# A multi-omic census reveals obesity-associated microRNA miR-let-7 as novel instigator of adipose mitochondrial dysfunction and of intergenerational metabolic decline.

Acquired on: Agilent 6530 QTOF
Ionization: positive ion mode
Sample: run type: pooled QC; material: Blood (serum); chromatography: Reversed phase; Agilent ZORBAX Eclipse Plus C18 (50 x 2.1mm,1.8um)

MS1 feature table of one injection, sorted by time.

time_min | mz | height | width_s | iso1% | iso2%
1.06 | 369.009 | 8.5e2 | 2 | - | -
1.06 | 576.821 | 7.4e2 | 5 | - | -
1.06 | 222.881 | 3.1e3 | 8 | - | -
1.06 | 231.135 | 1.4e3 | 3 | - | -
1.06 | 404.937 | 1.2e3 | 2 | - | -
1.06 | 98.985 | 1.1e3 | 4 | - | -
1.06 | 208.890 | 1.0e3 | 9 | - | -
1.06 | 578.814 | 9.4e2 | 6 | - | -
1.06 | 238.856 | 9.4e2 | 6 | - | -
1.06 | 178.121 | 9.1e2 | 6 | - | -
1.06 | 255.097 | 8.8e2 | 5 | - | -
1.06 | 159.064 | 8.5e2 | 3 | - | -
1.06 | 137.069 | 8.0e2 | 3 | - | -
1.06 | 296.813 | 7.8e2 | 3 | - | -
1.06 | 192.033 | 7.2e2 | 5 | - | -
1.07 | 224.875 | 1.4e3 | 8 | - | -
1.07 | 338.799 | 1.1e3 | 4 | - | -
1.07 | 134.030 | 8.3e2 | 2 | - | -
1.07 | 580.815 | 8.0e2 | 2 | - | -
1.07 | 169.060 | 3.5e3 | 11 | - | -
1.07 | 120.988 | 1.7e3 | 3 | - | -
1.07 | 180.897 | 1.7e3 | 4 | - | -
1.07 | 340.795 | 8.3e2 | 5 | - | -
1.08 | 280.841 | 1.9e3 | 6 | - | -
1.08 | 282.837 | 1.5e3 | 6 | - | -
1.08 | 247.024 | 1.3e3 | 3 | - | -
1.09 | 150.112 | 3.0e3 | 3 | - | -
1.09 | 119.016 | 2.3e3 | 3 | - | -
1.09 | 194.117 | 8.4e2 | 4 | - | -
1.09 | 134.117 | 6.7e2 | 4 | - | -
1.09 | 119.018 | 2.4e3 | 3 | - | -
1.09 | 217.118 | 1.2e3 | 4 | - | -
1.09 | 130.121 | 1.1e3 | 3 | - | -
1.09 | 263.142 | 1.0e3 | 1 | - | -
1.09 | 263.077 | 8.6e2 | 3 | - | -
1.09 | 306.853 | 7.4e2 | 6 | - | -
1.09 | 178.065 | 6.9e2 | 3 | - | -
1.10 | 225.035 | 3.1e3 | 10 | - | -
1.10 | 572.096 | 2.1e3 | 3 | 21 | -
1.10 | 509.948 | 1.8e3 | 3 | - | -
1.10 | 293.173 | 1.6e3 | 3 | - | -
1.10 | 490.005 | 1.6e3 | 5 | - | -
1.10 | 414.016 | 1.5e3 | 3 | - | -
1.10 | 206.896 | 1.2e3 | 4 | - | -
1.10 | 142.047 | 1.1e3 | 3 | - | -
1.10 | 565.913 | 1.0e3 | 3 | - | -
1.10 | 924.007 | 9.3e2 | 4 | - | -
1.10 | 305.146 | 7.1e2 | 3 | - | -
1.10 | 625.871 | 6.8e2 | 3 | - | -
1.10 | 156.075 | 2.5e3 | 8 | - | -
1.10 | 533.964 | 1.9e3 | 3 | - | -
1.10 | 739.094 | 1.6e3 | 3 | - | -
1.10 | 695.134 | 1.2e3 | 3 | - | -
1.10 | 529.933 | 1.1e3 | 3 | - | -
1.10 | 523.932 | 9.7e2 | 3 | - | -
1.10 | 128.104 | 8.0e2 | 2 | - | -
1.10 | 460.020 | 7.9e2 | 3 | - | -
1.10 | 649.883 | 7.6e2 | 3 | - | -
1.10 | 232.902 | 6.8e2 | 3 | - | -
1.11 | 212.104 | 4.0e3 | 4 | - | -
1.11 | 511.985 | 2.6e3 | 4 | - | -
1.11 | 507.952 | 2.4e3 | 3 | - | -
1.11 | 148.092 | 1.9e3 | 3 | - | -
1.11 | 717.114 | 1.5e3 | 3 | - | -
1.11 | 591.929 | 1.3e3 | 3 | - | -
1.11 | 224.126 | 8.6e2 | 4 | - | -
1.11 | 465.150 | 7.9e2 | 4 | - | -
1.11 | 707.825 | 6.9e2 | 3 | - | -
1.11 | 346.196 | 9.5e2 | 2 | - | -
1.11 | 465.972 | 9.1e2 | 4 | - | -
1.11 | 531.932 | 7.4e2 | 2 | - | -
1.11 | 112.894 | 6.9e2 | 2 | - | -
1.12 | 90.977 | 2.5e3 | 6 | - | -
1.12 | 165.013 | 2.0e3 | 6 | - | -
1.12 | 271.037 | 1.4e3 | 3 | - | -
1.12 | 170.090 | 1.3e3 | 6 | - | -
1.12 | 197.052 | 1.2e3 | 3 | - | -
1.12 | 88.076 | 9.1e2 | 6 | - | -
1.12 | 105.042 | 8.7e2 | 4 | - | -
1.12 | 180.896 | 1.5e3 | 5 | - | -
1.12 | 484.278 | 1.1e3 | 5 | - | -
1.12 | 472.201 | 8.6e2 | 2 | - | -
1.13 | 349.171 | 2.6e3 | 3 | - | -
1.13 | 282.049 | 2.5e3 | 3 | - | -
1.13 | 176.120 | 1.8e3 | 2 | - | -
1.13 | 203.207 | 1.2e3 | 5 | - | -
1.13 | 106.169 | 1.2e3 | 4 | - | -
1.13 | 375.159 | 1.1e3 | 3 | - | -
1.13 | 141.959 | 1.1e3 | 5 | - | -
1.13 | 324.034 | 1.0e3 | 3 | - | -
1.13 | 357.152 | 2.7e3 | 2 | - | -
1.13 | 247.166 | 1.6e3 | 3 | - | -
1.13 | 187.106 | 9.4e2 | 2 | - | -
1.13 | 361.168 | 7.8e2 | 3 | - | -
1.14 | 204.059 | 2.3e3 | 3 | - | -
1.14 | 174.147 | 1.3e3 | 3 | - | -
1.14 | 65.019 | 1.3e3 | 10 | - | -
1.14 | 258.110 | 7.2e2 | 2 | - | -
1.15 | 258.937 | 2.1e3 | 3 | - | -
1.15 | 231.169 | 1.6e3 | 2 | - | -
